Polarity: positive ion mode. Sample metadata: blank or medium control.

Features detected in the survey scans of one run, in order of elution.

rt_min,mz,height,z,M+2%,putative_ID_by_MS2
13.41,123.040,2.2e5,1,-,
13.44,89.035,1.4e5,-,-,
13.47,122.097,4.0e5,-,-,
13.47,124.087,2.2e5,-,-,
13.54,122.081,1.3e5,-,-,
13.61,81.045,3.6e5,-,-,
13.64,118.086,4.0e6,-,-,
13.64,104.071,1.7e5,-,-,
13.64,122.081,1.3e5,-,-,
13.67,88.076,8.4e5,-,-,
13.67,88.113,2.0e5,-,-,
13.77,83.061,1.7e6,-,-,
13.77,130.159,2.6e5,-,-,
13.77,104.071,1.6e5,-,-,
13.87,81.045,3.5e5,-,-,
13.97,88.076,8.4e5,-,-,
13.97,104.071,1.6e5,-,-,
14.01,95.061,3.8e5,-,-,C5H7N2+
14.18,114.092,7.6e5,-,-,
14.18,104.071,1.6e5,-,-,
14.22,141.113,2.0e5,-,-,
14.22,123.055,1.4e5,-,-,
14.38,130.159,2.2e5,-,-,
14.45,88.113,1.9e5,-,-,
14.52,129.077,1.6e5,1,-,
14.52,151.096,1.3e5,1,-,
14.59,90.092,8.6e5,-,-,
14.59,112.087,5.5e5,-,-,
14.59,117.066,1.6e5,-,-,
14.59,104.071,1.6e5,-,-,
14.59,122.081,1.4e5,-,-,
14.62,139.018,3.5e5,-,-,
14.65,141.113,2.3e5,-,-,
14.65,124.087,2.2e5,-,-,
14.65,88.113,2.0e5,-,-,
14.68,152.047,6.9e5,-,-,C6H11KNO+
14.75,88.076,8.0e5,-,-,
14.78,83.061,1.5e6,-,-,
14.78,81.045,3.3e5,-,-,
14.82,97.040,2.3e5,-,-,
14.85,83.061,1.6e6,-,-,
14.89,95.061,3.7e5,-,-,C5H7N2+
14.89,199.144,1.3e5,-,-,C10H19N2O2+
14.92,114.092,7.1e5,-,-,
14.99,122.097,4.5e5,-,-,
14.99,102.128,1.4e5,-,-,C6H16N+
15.06,130.159,2.3e5,-,-,
15.09,88.076,7.7e5,-,-,
15.09,97.040,2.3e5,-,-,
15.13,141.113,2.0e5,-,-,
15.16,151.096,1.3e5,-,-,
15.19,83.061,1.7e6,-,-,
15.23,128.954,3.2e5,-,-,
15.33,74.097,7.3e5,-,-,
15.36,90.092,9.0e5,-,-,
15.36,97.040,2.3e5,-,-,
15.49,81.045,3.0e5,-,-,
15.49,130.159,2.5e5,-,-,
15.49,123.040,1.9e5,-,-,
15.53,112.087,4.8e5,-,-,
15.60,122.097,4.7e5,-,-,
15.60,97.040,2.1e5,-,-,
15.60,141.113,2.0e5,-,-,
15.60,88.113,1.9e5,-,-,
15.63,105.043,2.4e5,1,-,
15.70,128.954,7.5e5,-,-,
15.81,112.087,5.5e5,-,-,
15.84,88.076,7.8e5,-,-,
15.88,81.045,2.3e5,-,-,
15.88,141.113,2.0e5,-,-,
15.95,97.040,1.9e5,-,-,
15.95,88.113,1.9e5,-,-,
15.98,141.102,1.5e5,-,-,
16.05,88.076,7.1e5,-,-,
16.19,139.018,2.9e5,-,-,
16.33,83.061,1.4e6,-,-,
16.33,88.076,7.5e5,-,-,
16.33,81.045,2.6e5,-,-,
16.36,97.040,2.1e5,-,-,
16.43,112.087,5.0e5,-,-,
16.47,130.159,2.6e5,-,-,
16.47,124.087,1.8e5,-,-,
16.61,88.076,7.5e5,-,-,
16.61,81.045,2.4e5,-,-,
16.61,97.040,1.9e5,-,-,
16.61,124.087,1.8e5,-,-,
16.64,90.092,7.8e5,-,-,
16.64,112.087,4.3e5,-,-,
16.75,128.954,3.0e5,-,-,
16.75,81.045,2.3e5,-,-,
16.77,90.092,7.9e5,-,-,
16.81,88.113,1.9e5,-,-,
16.84,118.086,3.3e6,-,-,
16.84,112.087,5.0e5,-,-,
17.05,114.092,8.2e5,-,-,
17.09,81.045,2.0e5,-,-,
17.09,88.113,2.0e5,-,-,
17.19,139.018,3.2e5,-,-,
17.26,130.159,2.7e5,-,-,
17.29,118.086,3.8e6,-,-,
17.29,88.076,7.8e5,-,-,
17.29,112.087,5.1e5,-,-,
17.29,95.061,3.1e5,-,-,C5H7N2+
17.29,123.040,2.0e5,-,-,
17.29,141.113,1.9e5,-,-,
17.29,124.087,1.9e5,-,-,
17.32,81.045,2.0e5,-,-,
17.32,123.055,1.3e5,-,-,
17.40,83.061,1.4e6,-,-,
17.47,88.076,8.1e5,-,-,
17.47,112.087,4.9e5,-,-,
17.47,130.159,2.8e5,-,-,
17.50,88.113,2.0e5,-,-,
17.57,81.045,2.3e5,-,-,
17.57,124.087,1.8e5,-,-,
17.61,141.113,1.9e5,-,-,
17.61,97.040,1.8e5,-,-,
17.71,124.087,1.8e5,-,-,
17.74,83.061,1.3e6,-,-,
17.74,122.097,4.7e5,-,-,
17.74,139.018,3.5e5,-,-,
17.74,97.040,1.8e5,-,-,
17.74,102.128,1.6e5,-,-,C6H16N+
17.74,113.108,1.3e5,-,-,
17.74,141.102,1.3e5,-,-,
17.78,90.092,9.0e5,-,-,
17.78,88.113,2.1e5,-,-,
17.85,95.061,3.1e5,-,-,C5H7N2+
18.16,81.045,2.4e5,-,-,
18.16,141.113,2.1e5,-,-,
18.16,124.087,1.9e5,-,-,
18.20,118.086,3.5e6,-,-,
18.20,88.076,8.2e5,-,-,
18.20,74.097,7.6e5,-,-,
18.20,112.087,4.9e5,-,-,
18.20,88.113,2.2e5,-,-,
18.27,81.045,2.2e5,-,-,
18.30,122.097,4.7e5,-,-,
18.37,83.061,1.4e6,-,-,
18.37,141.113,1.8e5,-,-,
18.41,130.159,2.8e5,-,-,
18.48,112.087,4.7e5,-,-,
18.48,88.113,2.0e5,-,-,
18.51,81.045,1.9e5,-,-,
18.51,124.087,1.8e5,-,-,
18.51,97.040,1.8e5,-,-,
18.62,83.061,1.2e6,-,-,
18.62,143.040,1.6e5,-,-,
18.69,88.113,2.1e5,-,-,
18.86,141.113,1.6e5,-,-,
18.97,118.086,3.4e6,-,-,
19.00,112.087,4.6e5,-,-,
19.00,130.159,2.7e5,-,-,
19.04,141.113,1.8e5,-,-,
19.04,124.087,1.8e5,-,-,
19.07,83.061,1.2e6,-,-,
19.07,90.092,8.5e5,-,-,
19.07,139.018,3.9e5,-,-,
19.07,123.040,2.2e5,-,-,
19.21,122.097,5.0e5,-,-,
19.25,141.113,1.6e5,-,-,
19.28,139.018,3.6e5,-,-,
19.28,143.040,1.9e5,-,-,
19.28,88.113,1.9e5,-,-,
19.32,130.159,2.9e5,-,-,
19.46,83.061,1.1e6,-,-,
19.46,141.113,1.5e5,-,-,
19.50,130.159,3.0e5,-,-,
19.50,95.061,2.3e5,-,-,C5H7N2+
19.50,88.113,2.1e5,-,-,
19.50,81.045,1.8e5,-,-,
19.50,97.040,1.5e5,-,-,
19.53,118.086,3.1e6,-,-,
19.53,88.076,9.3e5,-,-,
19.53,112.087,4.2e5,-,-,
19.53,143.040,1.9e5,-,-,
19.60,141.113,1.6e5,-,-,
19.64,81.045,1.5e5,-,-,
19.64,102.128,1.5e5,-,-,C6H16N+
19.71,124.087,1.6e5,-,-,
19.75,83.061,1.1e6,-,-,
19.78,81.045,1.7e5,1,-,
19.85,118.086,3.0e6,-,-,
19.85,112.087,4.0e5,-,-,
19.99,95.061,2.2e5,-,-,C5H7N2+
20.07,83.061,1.1e6,-,-,
20.07,88.113,1.8e5,-,-,
20.10,81.045,1.6e5,-,-,
20.14,124.087,1.5e5,-,-,
20.17,88.076,7.0e5,-,-,
20.17,139.018,3.9e5,-,-,
20.17,102.128,1.4e5,-,-,C6H16N+
20.21,130.159,3.0e5,-,-,
20.21,141.113,1.5e5,-,-,
20.31,118.086,2.9e6,-,-,
20.35,95.061,1.9e5,-,-,C5H7N2+
20.49,83.061,1.0e6,-,-,
20.49,88.113,1.9e5,-,-,
20.52,90.092,7.8e5,-,-,
20.56,112.087,3.5e5,-,-,
20.56,141.113,1.4e5,1,-,
20.77,118.086,2.5e6,-,-,
20.77,88.076,7.3e5,-,-,
20.77,130.159,3.0e5,-,-,C8H20N+
20.81,123.040,2.2e5,-,-,
20.88,112.087,3.4e5,-,-,
20.95,88.113,1.8e5,-,-,
20.95,141.113,1.4e5,-,-,
20.99,95.061,1.8e5,-,-,
21.02,112.087,3.3e5,-,-,
21.02,124.087,1.4e5,-,-,
21.09,95.061,1.7e5,-,-,
21.27,90.092,8.1e5,-,-,
21.27,88.076,6.9e5,-,-,
21.34,130.159,2.9e5,-,-,C8H20N+
21.34,88.113,1.7e5,-,-,
21.38,118.086,2.6e6,-,-,
21.38,83.061,9.7e5,-,-,
21.38,139.018,4.1e5,-,-,
21.38,180.044,1.5e5,1,-,
21.41,152.047,4.6e5,-,-,
21.41,164.067,3.0e5,-,-,
21.70,123.040,2.3e5,-,-,
21.73,118.086,2.2e6,-,-,
21.77,139.018,3.8e5,-,-,
21.77,112.087,2.8e5,-,-,
21.81,130.159,2.9e5,-,-,
21.84,83.061,8.6e5,-,-,
22.06,143.040,2.6e5,-,-,
22.06,95.061,1.5e5,-,-,C5H7N2+
22.09,139.018,4.1e5,-,-,
22.24,122.097,4.9e5,-,-,
22.71,123.040,2.4e5,-,-,
22.82,139.018,4.1e5,-,-,
22.96,276.195,3.5e5,1,-,C17H26NO2+
22.96,234.133,2.4e5,-,-,
22.96,102.128,1.5e5,-,-,C6H16N+
22.96,428.275,1.3e5,1,-,
22.99,199.144,7.9e5,1,-,C10H19N2O2+
22.99,255.206,6.4e5,1,-,C14H27N2O2+
22.99,217.107,4.3e5,-,-,
22.99,228.196,4.0e5,1,-,
22.99,244.202,2.1e5,1,-,
22.99,149.023,1.7e5,1,-,
22.99,300.264,1.6e5,1,-,
22.99,109.101,1.6e5,-,-,
22.99,227.175,1.6e5,1,17,
22.99,290.268,1.6e5,1,-,
22.99,227.211,1.4e5,-,-,
23.02,83.061,1.6e6,-,-,
23.02,313.143,2.6e5,1,-,
23.02,88.113,2.2e5,-,-,
23.05,74.097,8.6e5,1,-,
23.05,130.159,3.9e5,-,-,
23.05,81.045,2.6e5,-,-,
23.05,237.196,1.7e5,1,-,
23.05,100.112,1.7e5,1,-,C6H14N+
23.09,90.092,9.9e5,1,-,
23.09,88.076,9.6e5,-,-,
23.09,112.087,5.6e5,-,-,
23.09,138.091,2.3e5,1,-,
23.15,122.097,2.2e6,1,-,
23.15,242.078,2.6e5,1,-,
23.15,225.052,2.2e5,-,-,
23.18,83.061,3.1e6,-,-,
23.18,112.087,6.0e5,-,-,
23.18,202.180,5.3e5,1,-,
23.18,338.341,2.5e5,1,-,
23.25,402.116,2.8e5,1,-,
23.25,385.090,2.6e5,1,-,
23.29,250.987,1.4e5,-,-,
23.35,88.076,9.1e5,-,-,
23.48,118.086,9.9e5,-,-,
23.48,141.113,2.1e5,-,-,
23.48,84.064,1.9e5,-,-,
23.58,178.986,2.3e5,-,-,
23.61,708.510,2.5e5,-,-,
23.61,156.991,2.0e5,1,-,
23.61,181.997,1.6e5,-,-,
23.68,83.061,3.4e6,-,-,
23.75,680.479,2.0e5,1,16,
23.78,118.086,8.3e5,-,-,
23.78,122.097,4.3e5,-,-,
23.81,83.061,4.0e6,1,-,
23.81,124.087,2.9e5,-,-,C6H10N3+
23.85,95.061,6.4e5,-,-,C5H7N2+
23.88,88.113,1.8e5,-,-,
23.94,97.040,5.0e5,-,-,
24.04,122.097,3.4e5,-,-,
24.08,112.087,2.6e5,-,-,
24.08,139.988,2.3e5,-,-,
24.08,88.113,1.6e5,-,-,
24.14,95.061,6.7e5,-,-,C5H7N2+
24.14,647.458,2.6e5,-,-,
24.14,127.061,1.3e5,-,-,
24.21,141.113,2.3e5,-,-,
24.24,125.071,1.6e5,-,-,C6H9N2O+
24.30,127.061,1.6e5,-,-,
24.34,83.061,4.1e6,-,-,
24.34,88.076,6.9e5,-,-,
24.37,141.113,2.2e5,-,-,
24.43,82.053,3.5e5,-,-,
24.47,130.159,2.1e5,-,-,
24.50,125.071,1.7e5,-,-,
24.53,112.087,2.7e5,-,-,
24.53,84.064,2.5e5,-,-,
24.57,81.045,1.1e6,-,-,
24.63,83.061,3.9e6,-,-,
24.70,118.086,8.0e5,-,-,
24.70,95.061,7.0e5,-,-,C5H7N2+
24.70,127.061,2.2e5,-,-,C4H7N4O+
24.73,88.076,6.2e5,-,-,
24.73,112.087,2.5e5,-,-,
24.77,141.113,2.6e5,-,-,
24.87,101.071,3.7e5,-,-,C4H9N2O+
24.93,151.096,1.4e5,-,-,
24.96,127.061,2.4e5,-,-,C4H7N4O+
24.96,125.071,1.8e5,-,-,
25.00,118.086,9.0e5,-,-,
25.00,82.053,4.2e5,-,-,
25.00,112.087,2.9e5,-,-,
25.00,88.051,1.4e5,-,-,
25.03,95.061,7.5e5,-,-,C5H7N2+
25.03,88.076,6.7e5,-,-,
25.03,130.159,2.4e5,-,-,
25.06,125.071,1.8e5,-,-,
25.09,83.061,3.7e6,1,-,
25.16,74.097,3.5e5,-,-,
25.29,118.086,9.6e5,-,-,
25.29,122.097,1.9e5,-,-,
25.32,112.087,3.9e5,-,-,
25.32,124.087,3.6e5,-,-,C6H10N3+
25.32,101.071,3.5e5,-,-,C4H9N2O+
25.32,138.066,1.8e5,-,-,C6H8N3O+
25.32,88.051,1.6e5,-,-,
25.35,97.040,4.8e5,-,-,
25.35,141.113,2.3e5,-,-,
25.39,129.077,4.4e5,-,-,C4H9N4O+
25.42,88.076,6.2e5,-,-,
25.45,118.086,1.0e6,-,-,
25.52,88.051,1.9e5,-,-,
25.59,127.061,2.6e5,-,-,
25.65,83.061,4.3e6,-,-,
25.65,81.045,1.3e6,-,-,
25.65,95.061,7.9e5,-,-,C5H7N2+
25.65,97.040,4.6e5,-,-,
25.65,82.053,4.5e5,-,-,
25.68,141.113,1.9e5,-,-,
25.68,122.097,1.9e5,-,-,
25.72,118.086,1.1e6,-,-,
25.78,95.061,7.2e5,-,-,C5H7N2+
25.78,129.077,5.9e5,-,-,C4H9N4O+
25.78,88.051,2.1e5,-,-,
25.78,122.097,1.8e5,-,-,
25.82,125.071,1.9e5,-,-,
25.85,141.113,2.0e5,-,-,
25.88,112.087,4.1e5,-,-,
25.88,101.071,3.6e5,-,-,C4H9N2O+
25.98,118.086,1.4e6,-,-,
25.98,88.051,2.5e5,-,-,
26.01,130.159,4.1e5,-,-,
26.01,112.087,4.0e5,-,-,
26.01,122.097,1.7e5,-,-,
26.05,83.061,4.1e6,-,-,
26.08,127.061,2.7e5,-,-,
26.15,117.066,1.4e5,-,-,
26.21,138.066,1.9e5,-,-,C6H8N3O+
26.21,141.113,1.8e5,-,-,
26.24,122.097,1.9e5,-,-,
26.28,95.061,8.3e5,-,-,C5H7N2+
26.28,88.076,5.7e5,-,-,
26.28,82.053,4.1e5,-,-,
26.28,112.087,3.9e5,-,-,
26.28,127.061,2.8e5,-,-,
26.28,144.982,1.4e5,-,-,
26.31,97.040,5.0e5,-,-,
26.35,141.113,1.7e5,-,-,
26.41,83.061,3.8e6,1,-,
26.44,88.051,2.7e5,1,-,
26.58,112.087,3.3e5,-,-,
26.58,141.113,1.8e5,-,-,
26.61,81.045,1.2e6,-,-,
26.64,83.061,4.5e6,1,-,
26.68,82.053,4.4e5,-,-,
26.71,122.097,2.1e5,-,-,
26.75,81.045,1.2e6,-,-,
26.75,97.040,4.9e5,-,-,
26.75,113.108,1.9e5,-,-,
26.87,88.076,5.6e5,-,-,
26.94,118.086,2.6e6,-,-,
26.94,88.113,1.5e5,-,-,
27.04,81.045,1.2e6,-,-,
27.04,82.053,4.3e5,-,-,
27.08,83.061,4.0e6,-,-,
27.08,127.061,3.0e5,-,-,
27.08,122.097,1.9e5,-,-,
27.11,112.087,3.9e5,-,-,
27.11,141.113,1.8e5,-,-,
27.11,104.071,1.7e5,-,-,
27.24,95.061,7.7e5,-,-,C5H7N2+
